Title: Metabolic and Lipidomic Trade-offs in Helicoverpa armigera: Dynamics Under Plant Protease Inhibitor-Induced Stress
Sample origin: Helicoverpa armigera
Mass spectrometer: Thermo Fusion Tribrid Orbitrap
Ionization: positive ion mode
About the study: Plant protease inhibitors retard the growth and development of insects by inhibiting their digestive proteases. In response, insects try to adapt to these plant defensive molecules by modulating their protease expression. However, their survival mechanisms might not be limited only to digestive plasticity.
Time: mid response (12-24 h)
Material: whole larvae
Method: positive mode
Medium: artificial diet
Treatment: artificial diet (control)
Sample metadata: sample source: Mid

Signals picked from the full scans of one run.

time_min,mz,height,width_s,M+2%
9.13,493.347,4.4e4,11,-
9.13,830.549,3.6e4,35,-
9.16,505.287,2.9e5,13,-
9.16,522.313,1.0e5,11,-
9.16,610.464,8.2e4,11,-
9.16,547.430,6.9e4,22,-
9.16,527.269,5.5e4,11,-
9.16,550.344,4.2e4,11,-
9.16,615.420,3.5e4,13,-
9.19,736.487,9.2e5,13,11
9.19,617.471,6.6e5,26,-
9.19,595.490,1.5e5,15,-
9.19,599.425,1.1e5,13,-
9.19,758.469,9.6e4,13,-
9.19,742.579,7.2e4,15,-
9.19,424.412,6.9e4,17,-
9.19,770.846,5.3e4,54,-
9.19,573.426,4.3e4,11,-
9.19,707.441,4.1e4,33,-
9.19,354.371,4.0e4,21,-
9.19,631.523,4.0e4,11,-
9.19,359.349,3.9e4,20,-
9.19,633.445,3.5e4,13,-
9.22,425.375,5.9e5,13,-
9.22,407.386,3.0e5,13,-
9.22,637.511,2.6e5,24,-
9.22,429.367,1.6e5,15,-
9.22,649.511,1.5e5,17,-
9.22,595.408,1.2e5,13,-
9.22,640.547,6.6e4,34,-
9.22,528.435,5.7e4,11,-
9.22,667.411,5.3e4,15,-
9.22,566.474,4.3e4,39,-
9.22,600.553,4.3e4,9,-
9.22,525.448,4.3e4,17,-
9.22,659.493,4.2e4,24,-
9.22,452.443,3.9e4,13,-
9.22,639.528,3.6e4,17,-
9.22,747.534,3.5e4,11,-
9.25,530.453,5.1e5,13,10
